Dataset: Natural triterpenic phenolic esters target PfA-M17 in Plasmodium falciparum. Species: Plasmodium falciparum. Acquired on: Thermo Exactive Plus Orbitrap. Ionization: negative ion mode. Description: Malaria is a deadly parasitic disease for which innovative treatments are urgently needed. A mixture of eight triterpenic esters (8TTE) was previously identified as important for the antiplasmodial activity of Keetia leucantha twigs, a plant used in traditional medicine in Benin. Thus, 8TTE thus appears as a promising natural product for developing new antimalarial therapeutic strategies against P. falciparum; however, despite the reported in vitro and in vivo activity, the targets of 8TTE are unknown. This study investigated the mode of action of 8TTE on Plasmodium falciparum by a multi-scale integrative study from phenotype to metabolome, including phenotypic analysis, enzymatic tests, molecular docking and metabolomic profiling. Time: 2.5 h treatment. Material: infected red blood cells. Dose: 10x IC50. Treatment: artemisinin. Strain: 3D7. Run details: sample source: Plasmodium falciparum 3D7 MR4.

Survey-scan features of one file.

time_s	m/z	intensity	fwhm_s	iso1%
1175	580.432	1.1e6	10	32
1175	636.457	1.0e6	7	37
1175	495.343	9.2e5	10	-
1175	357.227	8.2e5	12	-
1175	400.233	8.0e5	11	-
1175	373.219	7.8e5	3	-
1175	343.223	7.2e5	7	-
1175	515.369	6.1e5	6	-
1175	565.384	5.8e5	4	-
1175	550.421	5.6e5	4	-
1175	350.194	5.4e5	4	-
1176	346.223	3.3e6	4	19
1176	539.405	2.5e6	5	33
1176	332.222	1.7e6	6	22
1176	304.168	1.4e6	11	-
1176	251.176	1.2e6	6	-
1176	322.238	1.0e6	6	-
1176	316.248	9.2e5	5	-
1176	497.359	9.1e5	6	32
1176	622.478	6.4e5	6	-
1176	549.390	3.4e6	4	33
1176	335.210	3.3e6	7	14
1176	358.259	3.2e6	6	16
1176	325.249	1.5e6	7	24
1176	334.178	1.2e6	8	-
1176	638.473	1.1e6	7	38
1176	413.265	9.7e5	26	-
1176	361.226	9.2e5	4	-
1176	298.238	6.0e5	22	-
1176	680.556	5.8e5	7	-
1177	293.186	2.0e6	5	19
1177	306.183	1.5e6	9	-
1177	392.243	9.3e5	10	-
1177	447.335	8.3e5	4	-
1177	407.267	5.6e5	8	-
1177	401.337	3.4e6	7	-
1177	326.197	2.6e6	11	-
1177	316.168	2.6e6	6	18
1177	411.358	2.4e6	5	23
1177	389.244	1.6e6	6	21
1177	403.259	1.4e6	7	38
1177	341.196	9.3e5	8	-
1177	334.202	6.3e5	12	-
1177	387.249	5.8e5	12	-
1178	382.259	4.3e6	8	-
1178	329.244	4.1e6	6	18
1178	593.416	2.6e6	5	37
1178	581.416	2.1e6	11	30
1178	594.447	1.4e6	7	31
1178	292.191	1.3e6	10	-
1178	464.300	1.3e6	4	26
1178	624.457	7.2e5	11	-
1178	507.342	7.1e5	6	-
1178	357.191	6.3e5	4	-
1178	331.223	5.0e5	6	-
1178	521.358	1.9e6	4	26
1178	384.238	1.7e6	7	21
1178	577.421	1.2e6	4	-
1178	436.306	6.4e5	3	-
1178	567.473	5.0e5	5	-
1178	579.473	5.0e5	7	-
1179	589.421	7.8e5	4	-
1179	370.259	5.2e6	6	21
1179	372.274	5.2e6	5	20
1179	409.306	2.2e6	7	25
1179	509.358	1.7e6	6	37
1179	345.246	1.4e6	7	-
1179	386.254	1.3e6	21	-
1179	704.556	1.1e6	4	49
1179	424.306	1.1e6	5	-
1179	343.226	9.5e5	4	-
1179	561.389	9.3e5	11	-
1179	477.332	8.9e5	3	-
1179	573.389	7.3e5	3	-
1180	607.504	5.1e6	4	41
1180	278.176	3.9e6	6	18
1180	338.233	1.7e6	53	-
1180	473.217	1.6e6	4	30
1180	373.225	1.4e6	6	-
1180	306.207	1.2e6	6	-
1180	692.556	1.1e6	5	48
1180	347.233	1.1e6	15	-
1180	575.405	9.8e5	6	33
1180	383.262	8.7e5	8	-
1180	350.280	6.6e5	6	-
1180	377.244	5.0e5	35	-
1181	595.504	4.2e6	4	35
1181	626.546	2.7e6	6	44
1181	290.175	1.4e6	4	-
1181	510.226	1.4e6	4	24
1181	389.317	1.1e6	5	-
1181	636.530	1.1e6	4	50
1181	597.520	2.4e6	4	44
1181	439.353	1.9e6	8	27
1181	431.333	1.4e6	6	19
1181	593.525	1.3e6	4	40
1181	555.473	1.3e6	6	30
1181	283.191	1.2e6	4	-
1181	357.311	1.2e6	6	-
1181	611.535	1.2e6	4	35
1181	664.562	9.2e5	4	44
1181	680.593	7.8e5	4	-
1181	662.583	7.6e5	4	-
1181	696.588	7.2e5	6	53
1181	438.285	7.0e5	8	-
1181	675.600	6.8e5	3	-
1181	573.483	6.8e5	6	-
1181	553.457	5.7e5	7	-
1181	375.222	5.4e5	4	-
1181	649.551	5.1e5	4	-
1181	576.509	5.0e5	4	-
1182	252.160	4.9e6	6	16
1182	432.330	2.8e6	6	20
1182	402.340	1.1e6	10	-
1182	386.327	1.0e6	6	-
1182	625.514	9.4e5	6	35
1182	585.520	8.6e5	4	-
1182	612.528	6.4e5	5	-
1182	485.431	6.2e5	6	-
1182	636.567	5.3e5	3	-
1182	362.282	1.7e6	5	22
1182	640.562	1.2e6	4	35
1182	408.308	7.6e5	7	-
1182	345.230	5.5e5	4	-
1183	349.225	3.3e6	4	-
1183	339.228	2.4e6	7	-
1183	343.295	2.1e6	6	22
1183	627.530	1.9e6	4	42
1183	403.272	1.5e6	4	27
1183	351.223	1.1e6	4	-
1183	336.194	1.0e6	4	-
1183	321.195	8.8e5	5	-
1183	577.494	8.6e5	3	-
1183	329.207	6.2e5	5	-
1183	342.210	5.3e5	7	-
1183	313.249	1.7e6	5	18
1183	328.248	1.7e6	6	18
1183	311.205	9.7e5	6	-
1183	374.273	5.8e5	8	-
1184	311.233	3.1e6	6	18
1184	285.217	1.5e6	17	17
1184	480.343	1.1e6	10	-
1184	343.223	5.9e5	5	-
1184	581.525	5.3e5	3	-
1184	265.180	5.3e5	6	-
1184	661.599	5.2e5	4	-
1184	314.233	2.3e6	6	17
1184	421.270	1.5e6	6	24
1184	450.346	1.1e6	8	-
1184	375.249	9.8e5	10	-
1184	290.189	6.5e5	3	-
1184	337.213	6.0e5	11	-
1185	371.254	2.6e6	25	38
1185	608.536	2.2e6	4	37
1185	484.411	1.4e6	6	31
1185	342.264	1.3e6	7	-
1185	319.215	7.4e5	8	-
1185	663.505	7.3e5	3	-
1185	338.269	5.5e5	5	-
1186	373.233	1.5e6	6	20
1186	250.181	6.9e5	7	-
1186	281.223	4.8e6	5	17
1186	317.199	3.7e6	5	17
1186	313.213	2.0e6	9	16
1186	474.390	1.3e6	7	26
1187	352.268	1.1e6	6	-
1187	401.257	1.1e6	7	24
1187	508.374	8.7e5	5	-
1187	365.280	1.2e6	6	25
1187	334.286	9.1e5	8	-
1188	350.233	3.0e6	10	-
1188	279.243	6.4e5	4	-
1188	440.337	5.6e5	4	-
1188	568.504	5.1e5	16	-
1188	410.326	8.8e5	3	-
1188	459.111	8.0e5	5	48
1188	324.254	7.3e5	8	-
1188	458.348	5.9e5	3	-
1189	337.249	4.9e6	5	20
1189	401.337	3.0e6	6	-
1189	345.239	2.8e6	6	20
1189	492.368	1.4e6	3	-
1189	427.353	6.1e5	13	-
1189	421.247	5.7e5	7	-
1189	579.509	5.4e5	5	-
1189	415.353	5.2e5	14	-
1189	441.405	5.1e5	10	-
1190	438.358	3.3e6	7	30
1190	256.228	2.8e6	5	16
1190	341.196	2.7e6	4	19
1190	283.191	2.1e6	4	18
1190	306.184	1.6e6	4	-
1190	292.204	1.3e6	4	-
1190	451.353	8.0e5	6	30
1190	407.267	7.5e5	4	-
1190	431.311	6.2e5	20	-
1190	377.257	5.2e5	6	-
1190	272.222	5.2e6	5	16
1190	265.191	3.8e6	5	15
1190	405.251	2.1e6	6	23
